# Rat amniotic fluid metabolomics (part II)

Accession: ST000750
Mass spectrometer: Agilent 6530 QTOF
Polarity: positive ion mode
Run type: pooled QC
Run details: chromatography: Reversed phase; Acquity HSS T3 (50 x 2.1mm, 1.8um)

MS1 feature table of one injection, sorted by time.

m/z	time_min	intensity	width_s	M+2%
421.274	22.40	2.2e3	3	-
280.263	22.41	8.6e3	8	-
277.214	22.41	4.4e3	4	-
424.274	22.41	3.5e3	3	-
446.286	22.41	3.3e3	3	-
416.773	22.41	3.1e3	3	-
781.528	22.41	2.9e3	3	-
159.609	22.41	2.3e3	9	-
297.243	22.41	2.0e3	6	-
352.221	22.42	8.6e3	3	-
303.246	22.42	6.0e3	7	-
618.354	22.42	4.4e3	3	-
281.252	22.42	4.2e3	6	-
417.267	22.42	3.0e3	5	-
477.291	22.42	2.0e3	3	-
176.612	22.43	7.1e3	4	-
311.193	22.43	5.5e3	4	-
317.662	22.43	5.4e3	2	-
357.210	22.43	4.9e3	2	-
539.397	22.43	4.0e3	4	-
383.254	22.43	3.3e3	4	-
413.735	22.43	3.0e3	4	-
468.296	22.43	2.7e3	3	-
334.245	22.43	2.4e3	10	-
156.098	22.43	2.3e3	4	-
273.180	22.44	7.9e3	3	-
328.161	22.44	7.2e3	3	-
299.190	22.44	5.6e3	3	-
312.187	22.44	3.2e3	4	-
397.125	22.44	2.4e3	5	-
676.417	22.44	2.3e3	5	-
395.259	22.44	2.1e3	4	-
469.313	22.45	8.4e3	3	-
175.113	22.45	7.3e3	3	-
579.333	22.45	3.5e3	4	-
502.325	22.45	3.4e3	3	-
415.283	22.45	3.4e3	7	-
314.170	22.45	3.1e3	3	-
183.578	22.45	2.7e3	5	-
330.245	22.45	2.4e3	7	-
203.052	22.45	1.9e3	5	-
460.283	22.45	4.1e3	3	-
239.134	22.45	4.0e3	3	-
375.297	22.45	2.9e3	5	-
382.266	22.45	2.4e3	8	-
196.578	22.45	2.0e3	4	-
287.678	22.45	1.9e3	3	-
284.640	22.46	1.1e4	3	-
337.260	22.46	9.4e3	3	-
209.121	22.46	6.1e3	3	-
531.336	22.46	4.1e3	4	-
359.256	22.46	3.4e3	14	-
383.260	22.46	3.1e3	5	-
319.231	22.46	3.0e3	6	-
582.545	22.46	2.3e3	3	-
197.120	22.47	6.8e3	3	-
510.358	22.47	5.4e3	3	-
532.340	22.47	4.7e3	3	-
274.654	22.48	6.1e3	4	-
168.122	22.48	4.4e3	4	-
181.623	22.48	3.0e3	6	-
341.184	22.49	7.6e3	3	-
303.235	22.49	6.3e3	3	-
399.300	22.49	4.7e3	4	-
494.565	22.49	4.5e3	4	-
679.419	22.49	3.8e3	2	-
340.217	22.49	3.2e3	3	-
171.099	22.49	2.7e3	5	-
305.020	22.49	2.2e3	12	-
161.109	22.49	2.1e3	10	-
608.562	22.49	1.9e3	3	-
359.160	22.50	2.7e3	2	-
211.933	22.50	2.1e3	24	-
504.343	22.50	7.9e3	3	-
283.263	22.50	6.1e3	6	-
636.421	22.50	4.0e3	3	-
335.153	22.50	4.0e3	8	-
443.328	22.50	3.9e3	5	-
159.093	22.50	3.8e3	4	-
412.294	22.50	3.7e3	3	-
690.432	22.50	2.5e3	5	-
559.132	22.50	2.3e3	3	-
440.312	22.50	2.2e3	4	-
100.960	22.50	2.0e3	5	-
358.237	22.50	2.0e3	4	-
304.249	22.50	1.9e3	4	-
140.068	22.50	1.9e3	19	-
317.181	22.51	8.6e3	3	-
293.662	22.51	4.6e3	5	-
353.701	22.51	3.3e3	5	-
570.353	22.51	3.1e3	3	-
487.355	22.51	2.9e3	3	-
292.258	22.51	2.8e3	3	-
426.224	22.51	2.6e3	4	-
658.408	22.51	1.9e3	6	-
354.409	22.52	1.1e4	3	-
538.517	22.52	3.7e3	3	-
548.372	22.52	3.4e3	5	-
688.417	22.52	2.5e3	3	-
352.696	22.53	6.7e3	3	-
666.434	22.53	4.3e3	3	-
354.332	22.53	2.4e3	3	-
227.143	22.54	2.4e3	9	-
203.054	22.54	2.3e3	11	-
86.959	22.54	1.9e3	33	-
464.315	22.55	9.4e3	3	-
348.288	22.55	4.2e3	3	-
413.272	22.55	3.9e3	7	-
486.300	22.55	2.5e3	2	-
454.275	22.55	2.0e3	3	-
251.633	22.55	6.5e3	3	-
449.372	22.55	5.5e3	3	-
427.390	22.55	2.9e3	3	-
608.328	22.55	2.4e3	2	-
290.651	22.55	2.0e3	3	-
610.578	22.56	1.0e4	3	-
311.158	22.56	4.9e3	5	-
57.071	22.56	2.9e3	11	-
167.606	22.56	2.7e3	3	-
71.086	22.56	2.0e3	13	-
473.334	22.56	1.9e3	9	-
704.449	22.57	8.2e3	4	-
672.424	22.57	6.0e3	4	-
354.178	22.57	5.5e3	3	-
360.325	22.57	2.5e3	6	-
505.315	22.57	2.4e3	3	-
147.107	22.57	1.9e3	7	-
650.440	22.58	1.1e4	4	13
636.594	22.58	1.1e4	4	-
344.696	22.58	3.8e3	4	-
478.328	22.58	2.3e3	9	-
619.438	22.59	1.1e4	4	-
357.241	22.59	9.9e3	4	-
663.465	22.59	8.3e3	3	-
313.313	22.59	6.5e3	2	-
431.279	22.59	4.7e3	6	-
497.338	22.59	2.4e3	7	-
318.220	22.59	2.1e3	4	-
281.180	22.60	1.1e4	7	-
273.665	22.60	1.0e4	3	-
181.130	22.60	9.7e3	5	-
508.377	22.60	8.9e3	3	-
415.243	22.60	8.6e3	2	-
205.632	22.60	7.7e3	3	-
707.491	22.60	6.8e3	3	-
530.357	22.60	5.4e3	4	-
340.195	22.60	4.7e3	5	-
751.517	22.60	4.1e3	3	-
161.608	22.60	3.1e3	5	-
475.314	22.60	2.2e3	10	-
227.145	22.60	2.2e3	6	-
624.591	22.60	2.2e3	4	-
479.342	22.60	2.1e3	9	-
325.755	22.60	2.0e3	2	-
563.553	22.60	1.9e3	4	-
439.308	22.60	1.9e3	9	-
366.236	22.60	1.1e4	4	-
333.246	22.60	7.5e3	3	-
255.214	22.60	6.5e3	3	-
662.608	22.60	5.4e3	4	-
598.390	22.60	4.9e3	3	-
367.226	22.60	4.5e3	3	-
409.116	22.60	3.7e3	3	-
285.221	22.60	2.9e3	5	-
327.335	22.60	2.7e3	5	-
403.283	22.61	5.1e3	6	-
573.326	22.62	3.0e3	5	-
295.199	22.63	2.3e3	4	-
399.391	22.63	2.2e3	2	-
559.384	22.63	2.0e3	8	-
427.283	22.64	3.4e3	2	-
401.279	22.64	2.7e3	4	-
311.165	22.65	1.1e4	3	-
104.107	22.65	9.6e3	3	-
614.342	22.65	7.1e3	2	-
422.297	22.65	6.9e3	3	-
291.647	22.65	6.5e3	3	-
289.649	22.65	6.5e3	3	-
323.639	22.65	6.1e3	3	-
454.808	22.65	5.5e3	3	-
312.163	22.65	4.6e3	3	-
448.298	22.65	4.1e3	4	-
402.774	22.65	4.0e3	2	-
290.146	22.65	3.7e3	3	-
283.659	22.65	3.7e3	2	-
626.299	22.65	3.5e3	2	-
431.788	22.65	2.5e3	4	-
522.821	22.65	7.1e3	2	-
604.314	22.65	6.6e3	2	-
552.332	22.65	4.9e3	2	-
805.533	22.65	3.0e3	2	-
551.341	22.65	2.4e3	2	-
424.759	22.66	9.0e3	2	-
890.561	22.66	7.1e3	3	-
896.577	22.66	6.9e3	2	-
469.083	22.66	6.4e3	3	-
676.428	22.66	4.8e3	2	-
690.464	22.66	3.5e3	3	-
622.410	22.66	2.9e3	4	-
596.374	22.66	2.7e3	4	-
664.623	22.67	1.1e4	4	-
628.875	22.67	6.5e3	2	-
718.451	22.67	4.0e3	4	-
464.314	22.67	3.8e3	4	-
478.180	22.67	2.4e3	3	-
736.410	22.67	2.2e3	3	-
136.063	22.67	2.2e3	46	-
666.439	22.67	2.2e3	4	-
433.782	22.68	1.0e4	3	-
311.234	22.68	7.4e3	3	-
365.268	22.68	6.6e3	15	-
378.168	22.68	4.6e3	3	-
389.171	22.68	3.9e3	2	-
425.164	22.68	3.6e3	4	-
130.054	22.68	3.6e3	4	-
561.407	22.68	3.1e3	7	-
346.278	22.68	3.1e3	3	-
109.100	22.68	2.4e3	2	-
701.465	22.68	2.4e3	3	-
459.808	22.68	2.4e3	2	-
129.047	22.68	2.3e3	4	-
175.114	22.68	1.9e3	4	-
359.167	22.69	6.8e3	3	-
350.239	22.69	5.6e3	3	-
287.236	22.69	4.8e3	3	-
395.263	22.69	3.4e3	3	-
649.444	22.69	3.0e3	5	-
729.498	22.69	2.5e3	2	-
463.338	22.69	2.5e3	6	-
110.035	22.69	2.4e3	2	-
515.356	22.69	2.3e3	8	-
123.046	22.69	2.2e3	4	-
443.126	22.69	2.0e3	2	-
198.128	22.70	7.0e3	3	-
336.256	22.70	5.4e3	2	-
653.443	22.70	3.0e3	2	-
441.264	22.70	2.9e3	3	-
728.649	22.70	2.0e3	2	-
160.101	22.70	1.1e4	3	-
623.433	22.70	1.0e4	2	-
455.315	22.70	7.0e3	2	-
335.167	22.70	6.1e3	3	-
183.620	22.70	5.7e3	3	-
360.221	22.70	4.8e3	3	-
281.247	22.70	4.0e3	4	-
497.347	22.70	3.8e3	6	-
421.783	22.70	3.6e3	2	-
600.448	22.70	3.2e3	4	-
169.986	22.70	2.9e3	4	-
453.317	22.70	2.7e3	2	-
180.615	22.71	6.9e3	3	-
323.243	22.71	3.9e3	4	-
333.253	22.71	3.7e3	5	-
433.330	22.71	3.1e3	3	-
181.121	22.71	3.0e3	4	-
308.289	22.71	2.6e3	4	-
469.333	22.71	2.3e3	4	-
401.267	22.71	2.0e3	2	-
550.384	22.72	2.6e3	4	-
572.374	22.72	2.0e3	3	-
294.671	22.72	1.9e3	4	-
415.309	22.73	2.2e3	4	-
481.365	22.74	1.1e4	3	-
429.300	22.74	9.4e3	2	-
666.638	22.74	7.5e3	4	-
127.971	22.74	4.9e3	8	-
486.362	22.74	4.1e3	4	-
357.242	22.74	2.8e3	2	-
374.725	22.74	2.7e3	3	-
100.963	22.74	2.0e3	8	-
504.331	22.75	2.8e3	4	-
128.984	22.75	2.3e3	15	-
721.510	22.75	8.2e3	3	-
765.535	22.75	5.9e3	3	-
186.118	22.75	5.2e3	8	-
416.277	22.75	4.4e3	2	-
460.304	22.75	4.1e3	3	-
438.289	22.75	3.8e3	3	-
188.918	22.75	3.7e3	7	-
323.249	22.75	3.5e3	8	-
809.562	22.75	3.3e3	3	-
447.264	22.75	2.7e3	2	-
259.171	22.75	2.4e3	2	-
547.396	22.75	2.2e3	3	-
273.256	22.75	2.1e3	2	-
227.143	22.76	3.1e3	7	-
607.377	22.76	2.4e3	2	-
214.918	22.77	4.1e3	7	-
466.330	22.78	6.6e3	3	-
252.642	22.78	6.4e3	3	-
286.251	22.78	4.4e3	3	-
359.262	22.78	3.1e3	7	-
488.316	22.78	3.0e3	2	-
92.474	22.78	2.0e3	6	-
178.950	22.78	2.0e3	32	-
161.972	22.78	2.0e3	6	-
185.109	22.79	8.1e3	19	-
309.218	22.79	3.2e3	4	-
479.353	22.79	2.5e3	11	-
100.960	22.79	2.5e3	7	-
371.248	22.79	2.3e3	3	-
385.240	22.80	9.7e3	5	-
439.319	22.80	7.2e3	3	-
648.629	22.80	2.5e3	3	-
203.052	22.80	2.2e3	10	-
347.259	22.80	2.1e3	2	-
405.299	22.80	1.0e4	2	-
687.552	22.80	5.9e3	17	-
930.747	22.81	2.1e3	18	-
591.395	22.82	4.6e3	3	-
687.321	22.82	4.5e3	3	-
561.411	22.82	4.5e3	3	-
313.170	22.82	3.0e3	4	-
457.334	22.82	2.6e3	3	-
593.395	22.82	2.4e3	3	-
356.191	22.83	1.1e4	5	-
352.196	22.83	1.1e4	4	-
399.218	22.83	9.5e3	3	-
189.128	22.83	8.7e3	5	-
327.222	22.83	8.0e3	4	-
732.481	22.83	7.7e3	3	-
703.548	22.83	6.9e3	5	-
757.547	22.83	6.0e3	3	-
387.259	22.83	5.6e3	5	-
503.370	22.83	5.5e3	5	-
302.219	22.83	5.5e3	3	-
357.182	22.83	4.4e3	3	-
563.424	22.83	4.1e3	3	-
601.450	22.83	3.5e3	3	-
524.373	22.83	3.4e3	4	-
416.226	22.83	3.4e3	4	-
315.708	22.83	3.1e3	5	-
411.253	22.83	3.1e3	6	-
148.101	22.83	3.0e3	5	-
725.529	22.83	2.4e3	5	-
382.228	22.83	2.3e3	4	-
468.345	22.83	2.3e3	4	-
320.248	22.83	2.2e3	4	-
358.187	22.83	2.2e3	4	-
392.204	22.83	2.2e3	3	-
570.406	22.83	2.0e3	3	-
931.709	22.83	1.9e3	18	-
495.358	22.83	1.9e3	2	-
869.608	22.83	1.9e3	3	-
576.449	22.83	1.9e3	3	-
491.371	22.84	1.0e4	4	-
355.207	22.84	8.3e3	4	-
352.258	22.84	5.6e3	7	-
678.474	22.84	5.4e3	4	-
250.179	22.84	4.9e3	4	-
578.477	22.84	4.5e3	2	-
340.216	22.84	4.3e3	5	-
523.364	22.84	4.0e3	4	-
626.450	22.84	3.7e3	3	-
383.217	22.84	3.7e3	5	-
299.189	22.84	3.7e3	4	-
628.494	22.84	3.7e3	3	-
515.382	22.84	3.4e3	5	-
700.460	22.84	3.3e3	3	-
313.167	22.84	3.1e3	4	-
919.642	22.84	3.0e3	2	-
909.715	22.84	2.9e3	14	-
374.725	22.84	2.6e3	4	-
559.414	22.84	2.4e3	3	-
424.275	22.84	2.4e3	3	-
266.174	22.84	2.4e3	3	-
320.242	22.84	2.3e3	4	-
313.235	22.84	2.3e3	4	-
603.442	22.84	2.0e3	6	-
782.564	22.84	1.9e3	8	-
543.390	22.84	1.9e3	4	-
375.229	22.85	9.1e3	4	-
331.263	22.85	7.3e3	3	-
307.272	22.85	5.9e3	3	-
387.184	22.85	5.4e3	3	-
529.344	22.85	3.6e3	3	-
647.453	22.85	3.5e3	4	-
455.322	22.85	3.2e3	5	-
530.349	22.85	2.3e3	5	-
389.191	22.85	2.1e3	2	-
321.243	22.85	4.3e3	5	-
335.304	22.85	4.1e3	4	-
929.742	22.85	3.8e3	17	-
197.593	22.85	2.7e3	4	-
493.357	22.85	2.2e3	6	-
646.464	22.85	1.9e3	3	-
865.687	22.86	3.7e3	20	-
933.714	22.86	3.4e3	23	-
617.458	22.86	2.2e3	3	-
517.377	22.86	2.0e3	4	-
719.553	22.86	2.0e3	8	-
372.263	22.86	2.0e3	4	-
335.255	22.87	4.4e3	4	-
297.278	22.87	3.5e3	4	-
97.974	22.87	2.5e3	4	-
345.211	22.88	8.4e3	3	-
267.268	22.88	5.1e3	24	-
173.109	22.88	3.1e3	3	-
573.148	22.88	2.6e3	3	-
193.628	22.88	2.4e3	13	-
